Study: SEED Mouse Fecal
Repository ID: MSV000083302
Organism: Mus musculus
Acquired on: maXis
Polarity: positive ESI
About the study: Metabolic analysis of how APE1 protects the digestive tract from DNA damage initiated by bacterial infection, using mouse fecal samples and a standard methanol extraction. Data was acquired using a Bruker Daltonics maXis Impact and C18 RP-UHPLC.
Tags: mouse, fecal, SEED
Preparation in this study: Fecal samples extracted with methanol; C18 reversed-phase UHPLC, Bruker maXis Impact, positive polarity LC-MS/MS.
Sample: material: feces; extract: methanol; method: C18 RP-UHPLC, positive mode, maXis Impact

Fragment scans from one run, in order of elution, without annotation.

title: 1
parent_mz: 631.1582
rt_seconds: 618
masses: [123.040,571.501,628.530,628.751,629.086,629.421,629.542,631.156]
heights: [3,4,3,95,100,52,10,66]

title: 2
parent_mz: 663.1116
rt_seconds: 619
masses: [642.664,663.111]
heights: [1,100]

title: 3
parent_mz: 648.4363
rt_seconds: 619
masses: [630.907,631.157,631.411,631.659,644.930,648.435]
heights: [1,1,1,1,1,100]

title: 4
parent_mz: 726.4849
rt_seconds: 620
masses: [689.442,689.696,711.459,711.705,711.961,712.211,722.718,722.969,723.216,723.471,726.484]
heights: [1,1,1,2,1,1,1,2,2,1,100]

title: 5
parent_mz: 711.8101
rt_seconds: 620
masses: [200.950,662.774,663.109,663.446,663.779,691.962,692.128,692.209,692.462,692.713,700.451,700.703,711.809]
heights: [1,1,2,2,1,1,1,2,2,1,1,1,100]

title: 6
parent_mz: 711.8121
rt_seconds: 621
masses: [123.041,200.952,662.779,663.113,663.448,663.783,678.944,691.962,692.215,692.462,692.713,711.812]
heights: [1,1,1,2,1,1,1,1,1,1,1,100]

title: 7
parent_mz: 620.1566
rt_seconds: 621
masses: [123.041,137.057,138.064,179.067,181.083,193.082,197.081,226.951,239.086,255.120,313.161,329.154,351.961,393.972,409.261,413.977,415.969,455.987,475.990,477.990,478.996,540.006,541.003,558.016,617.468,617.535,618.566,620.156]
heights: [7,3,2,2,2,3,2,3,2,3,4,6,2,4,3,3,4,5,7,9,2,22,3,8,3,3,2,100]

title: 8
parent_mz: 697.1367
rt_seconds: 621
masses: [123.041,137.057,181.082,197.075,209.077,223.093,226.949,329.158,648.105,648.440,648.772,649.106,649.439,677.455,677.790,678.118,678.443,678.692,678.942,679.197,679.450,680.953,681.203,681.453,681.712,693.461,694.805,697.136]
heights: [2,1,1,1,1,1,1,1,3,6,5,2,1,4,3,2,6,7,6,4,2,2,3,2,1,1,1,100]

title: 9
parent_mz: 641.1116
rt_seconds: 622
masses: [117.090,123.041,137.057,175.131,313.192,331.210,342.217,351.219,371.237,380.245,380.746,389.248,409.265,409.767,437.276,438.284,438.786,447.291,467.307,467.810,496.326,505.332,525.348,554.367,563.374,638.088,638.418,638.758]
heights: [26,30,17,16,17,16,23,23,19,33,24,42,100,37,17,66,46,40,54,46,58,24,27,22,23,27,29,17]

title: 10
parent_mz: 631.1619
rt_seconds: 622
masses: [123.040,137.058,158.963,179.067,179.103,181.082,183.062,193.083,195.097,197.077,226.951,237.109,251.125,253.105,255.120,309.132,313.160,329.157,571.508,627.526,628.417,628.535,628.757,629.091,629.367,629.424,629.544,631.163]
heights: [13,5,5,4,4,10,5,4,5,4,9,5,4,4,7,4,5,10,11,4,5,9,46,56,6,37,18,100]

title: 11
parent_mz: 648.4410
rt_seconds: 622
masses: [645.424,645.674,648.440]
heights: [1,1,100]

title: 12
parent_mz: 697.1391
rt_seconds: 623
masses: [123.041,137.057,226.952,648.105,648.442,648.778,649.112,667.690,677.456,677.795,678.446,678.695,678.946,679.197,679.448,680.956,681.211,681.459,681.711,694.464,697.139]
heights: [1,1,1,1,4,2,2,1,1,1,4,5,4,2,1,1,2,2,1,1,100]

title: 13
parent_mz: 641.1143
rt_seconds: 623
masses: [117.092,123.042,186.124,200.952,237.112,313.199,331.208,351.224,380.245,380.750,389.251,409.265,409.767,438.286,438.791,447.293,448.297,467.309,467.812,496.329,496.832,505.333,525.354,554.372,621.421,638.089,638.422,638.757]
heights: [27,50,29,24,26,37,26,44,83,45,66,92,42,100,62,90,25,86,31,63,43,47,43,30,27,35,44,30]

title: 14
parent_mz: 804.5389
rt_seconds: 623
masses: [123.041,226.952,726.153,726.491,726.825,755.506,755.838,756.175,760.177,760.516,801.644,802.888,804.539]
heights: [1,1,1,1,1,1,1,1,1,1,1,2,100]

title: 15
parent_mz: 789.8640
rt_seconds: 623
masses: [123.042,711.812,726.489,740.828,741.168,741.498,741.830,770.183,770.253,770.508,770.753,786.536,787.037,787.273,787.531,789.863]
heights: [1,1,1,1,2,2,1,1,1,1,1,1,1,1,1,100]

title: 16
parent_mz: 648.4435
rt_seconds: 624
masses: [645.427,645.678,645.931,646.180,648.443]
heights: [1,2,2,1,100]

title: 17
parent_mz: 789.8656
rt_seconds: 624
masses: [197.079,711.815,712.147,740.837,741.166,741.506,770.251,770.514,786.061,786.542,787.039,787.284,787.521,789.867]
heights: [1,1,1,1,1,1,1,1,1,1,1,1,1,100]

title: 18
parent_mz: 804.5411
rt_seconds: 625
masses: [123.042,226.954,237.111,726.495,726.829,755.509,760.179,760.519,760.852,789.534,789.866,802.888,804.543]
heights: [1,1,1,1,1,1,1,2,1,1,1,2,100]

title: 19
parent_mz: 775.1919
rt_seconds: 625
masses: [123.042,181.085,200.954,697.470,711.487,726.160,726.493,726.826,727.158,755.509,755.843,756.183,759.001,759.248,759.501,759.747,761.757,771.508,772.521,772.770,773.016,773.275,773.505,775.191]
heights: [1,1,1,1,1,2,3,2,1,1,1,1,1,1,1,1,1,1,2,1,1,1,1,100]

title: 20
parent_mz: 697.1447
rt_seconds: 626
masses: [648.112,648.447,648.779,678.448,678.700,678.950,679.202,679.451,680.963,681.210,681.465,697.144]
heights: [1,1,1,1,3,2,1,1,1,1,1,100]

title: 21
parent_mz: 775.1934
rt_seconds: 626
masses: [237.111,726.158,726.494,726.833,727.162,755.510,755.846,758.996,759.247,759.500,772.523,772.770,773.026,773.271,773.521,775.193]
heights: [1,1,2,1,1,1,1,1,1,1,1,1,1,1,1,100]

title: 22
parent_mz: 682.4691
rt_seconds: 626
masses: [123.042,137.058,181.085,193.087,195.100,197.080,645.428,645.681,645.926,662.788,663.123,663.454,667.444,667.692,667.945,668.194,668.453,678.452,678.697,678.950,679.203,679.453,679.707,679.956,680.464,680.717,680.965,682.469]
heights: [1,1,1,1,1,1,1,1,1,2,2,1,5,7,6,3,1,1,3,13,9,6,2,1,3,3,11,100]

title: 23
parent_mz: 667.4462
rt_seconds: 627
masses: [123.042,137.058,158.965,181.084,209.080,226.951,237.113,648.112,648.446,648.779,649.116,649.446,663.789,663.941,664.125,664.191,664.451,667.453]
heights: [3,2,2,2,1,1,2,28,23,15,6,2,2,2,2,1,3,100]

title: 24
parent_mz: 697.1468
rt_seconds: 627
masses: [648.449,678.450,678.701,678.953,679.202,680.961,681.217,681.470,697.146]
heights: [1,1,2,1,1,1,1,1,100]

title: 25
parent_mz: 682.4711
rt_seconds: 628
masses: [123.043,645.431,645.680,645.928,662.784,663.123,663.450,667.445,667.696,667.948,668.194,668.450,669.962,678.703,678.954,679.207,679.457,679.702,679.946,680.467,680.721,680.966,682.471]
heights: [1,1,1,1,1,1,1,2,3,4,2,1,1,1,6,3,3,1,1,2,2,7,100]

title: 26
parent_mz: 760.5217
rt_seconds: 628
masses: [711.488,711.824,712.153,712.485,725.981,757.530,758.035,759.004,760.521]
heights: [1,1,1,1,1,1,1,1,100]

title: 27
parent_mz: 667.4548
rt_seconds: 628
masses: [123.042,137.058,158.966,195.100,197.080,226.955,255.124,634.675,634.923,648.115,648.447,648.782,649.113,649.451,663.796,664.130,664.455,665.432,667.459]
heights: [1,1,1,1,1,1,1,1,1,8,6,5,2,1,1,1,1,1,100]

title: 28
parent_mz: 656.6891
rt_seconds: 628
masses: [123.043,137.057,179.069,181.085,193.084,195.102,197.080,211.095,226.953,237.111,251.128,253.105,255.123,293.140,295.156,313.164,329.160,341.163,389.254,409.268,438.295,467.317,496.338,653.191,653.434,653.687,656.690]
heights: [5,2,2,4,2,2,3,2,2,4,3,2,4,2,2,3,2,2,2,2,2,3,2,2,2,2,100]

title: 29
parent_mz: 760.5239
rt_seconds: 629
masses: [123.044,226.955,711.824,712.161,748.247,757.517,758.999,760.524]
heights: [1,1,1,1,1,1,1,100]

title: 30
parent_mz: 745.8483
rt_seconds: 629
masses: [123.043,195.102,197.081,200.955,682.474,696.813,697.146,697.485,697.820,725.981,726.165,726.236,726.495,726.739,728.497,728.747,729.001,729.247,743.519,743.628,745.848]
heights: [1,1,1,1,1,1,2,2,1,1,1,2,2,1,1,1,1,1,1,1,100]

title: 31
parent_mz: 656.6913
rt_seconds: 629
masses: [123.043,137.057,181.085,195.102,197.083,209.082,211.095,237.114,253.144,311.149,329.163,341.166,380.253,389.259,409.270,409.779,438.296,438.794,447.295,467.317,496.336,525.361,645.438,656.691]
heights: [7,3,5,3,3,3,3,4,2,3,5,3,3,3,3,2,3,3,3,7,2,3,2,100]

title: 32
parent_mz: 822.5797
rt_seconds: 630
masses: [123.045,181.087,226.953,255.125,745.854,746.183,774.865,775.199,775.535,775.867,776.199,804.217,804.554,804.882,805.218,809.551,818.557,818.890,819.227,819.560,819.894,820.057,820.228,820.313,820.555,820.816,820.896,822.579]
heights: [1,1,1,1,1,1,5,7,6,2,1,4,5,3,1,1,1,7,12,9,6,1,3,1,2,1,1,100]

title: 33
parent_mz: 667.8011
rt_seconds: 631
masses: [123.044,226.955,648.118,648.456,667.800]
heights: [1,1,1,1,100]

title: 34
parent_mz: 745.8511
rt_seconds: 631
masses: [696.823,697.162,725.987,726.243,726.491,726.739,728.753,729.003,745.852]
heights: [1,1,1,1,1,1,1,1,100]

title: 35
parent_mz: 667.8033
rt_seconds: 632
masses: [666.796,667.130,667.468,667.701,667.803,667.954,668.137]
heights: [4,4,89,2,100,2,66]

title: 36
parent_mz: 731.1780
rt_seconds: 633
masses: [682.144,682.477,682.814,683.142,714.983,715.236,715.484,715.738,728.508,728.754,729.006,729.257,729.510,729.630,731.177]
heights: [1,2,1,1,1,2,2,1,3,4,4,2,1,1,100]

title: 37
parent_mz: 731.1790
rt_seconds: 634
masses: [682.146,682.483,682.812,714.986,715.238,715.486,715.733,728.506,728.758,729.010,729.258,729.511,731.180]
heights: [1,1,1,1,1,1,1,2,3,3,2,1,100]

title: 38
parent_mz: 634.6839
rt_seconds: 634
masses: [123.044,137.060,158.968,181.086,193.089,195.104,197.081,209.085,211.099,221.120,223.099,226.958,237.115,253.110,255.126,271.123,307.158,311.155,313.169,327.152,329.166,349.213,385.192,569.389,631.480,631.572,632.515,634.684]
heights: [7,2,5,3,3,3,4,3,2,2,3,7,3,2,4,2,2,2,2,2,10,2,2,2,2,2,2,100]

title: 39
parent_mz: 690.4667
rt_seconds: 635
masses: [667.469,667.804,668.138,668.474,668.807,670.963,671.210,671.458,686.813,687.151,687.485]
heights: [82,100,61,28,12,4,5,3,5,7,5]

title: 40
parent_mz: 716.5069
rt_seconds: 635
masses: [123.045,667.473,667.807,668.143,668.480,682.469,696.824,703.979,704.234,704.483,704.732,714.988,716.507]
heights: [1,2,4,3,1,1,1,1,2,1,1,5,100]

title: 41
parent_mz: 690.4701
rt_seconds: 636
masses: [667.474,667.807,668.142,668.477,668.809,669.152,670.962,671.209,671.462,671.710,686.819,687.156,687.491,687.825]
heights: [99,100,70,30,10,4,8,10,8,4,13,21,17,8]

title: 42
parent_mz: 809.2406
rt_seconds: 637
masses: [731.189,745.870,760.205,760.542,760.876,765.212,765.542,794.564,806.805,807.044,809.240]
heights: [1,1,1,1,1,1,1,1,1,1,100]

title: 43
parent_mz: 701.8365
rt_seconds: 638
masses: [123.046,137.061,181.089,193.091,226.960,255.129,329.168,362.939,671.214,681.974,682.154,682.222,682.478,682.724,682.823,682.974,683.158,698.505,698.676,699.355,699.496,699.619,699.986,700.237,701.836]
heights: [2,1,1,1,3,1,1,1,1,6,4,9,11,5,2,2,1,1,1,1,2,2,1,1,100]

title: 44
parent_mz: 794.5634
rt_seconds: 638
masses: [226.959,716.179,716.511,716.847,731.181,745.527,745.866,746.201,746.528,774.879,794.564]
heights: [1,1,1,1,1,1,2,2,1,1,100]

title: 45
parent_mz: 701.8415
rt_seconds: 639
masses: [123.047,137.063,158.971,197.086,226.961,329.172,660.204,670.968,671.217,671.469,681.977,682.156,682.227,682.480,682.729,682.976,683.229,698.510,698.673,699.379,699.503,699.624,700.007,701.840]
heights: [1,1,1,1,2,1,1,1,1,1,4,2,6,7,3,1,1,1,1,1,1,2,1,100]

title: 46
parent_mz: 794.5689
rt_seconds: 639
masses: [137.063,716.515,745.534,745.870,746.209,774.046,794.569]
heights: [1,1,1,1,1,1,100]

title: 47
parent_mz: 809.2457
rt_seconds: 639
masses: [731.197,764.880,765.213,765.546,796.554,807.567,809.244]
heights: [1,1,2,1,1,1,100]

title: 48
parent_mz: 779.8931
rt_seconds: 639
masses: [181.092,716.512,730.855,731.192,731.530,731.863,760.207,760.544,762.535,762.784,763.028,763.280,776.042,776.306,776.554,776.803,777.056,777.298,779.893]
heights: [1,1,2,3,2,1,1,1,1,1,1,1,1,1,2,1,1,1,100]

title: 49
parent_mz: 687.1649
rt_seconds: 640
masses: [123.047,137.063,181.090,195.107,223.105,237.119,329.170,385.197,667.481,667.815,668.150,668.484,668.817,670.229,670.968,671.220,671.470,671.723,671.974,672.226,683.487,684.492,684.737,684.994,685.387,685.468,685.601,687.164]
heights: [3,1,1,1,1,1,1,1,21,16,8,4,1,1,8,10,8,5,2,1,1,1,1,1,1,3,2,100]

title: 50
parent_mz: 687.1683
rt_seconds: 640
masses: [123.048,137.063,181.092,237.122,253.116,255.134,279.167,329.173,667.484,667.819,668.153,668.489,668.821,670.488,670.971,671.222,671.473,671.724,671.975,672.227,684.491,684.748,684.995,685.246,685.389,685.473,685.608,687.167]
heights: [1,1,1,1,1,1,1,1,10,10,5,3,1,1,5,8,6,3,1,1,1,1,1,1,1,2,1,100]

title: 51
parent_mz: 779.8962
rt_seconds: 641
masses: [730.858,731.197,731.524,731.864,762.778,763.037,776.302,776.556,776.804,779.897]
heights: [1,2,1,1,1,1,1,1,1,100]
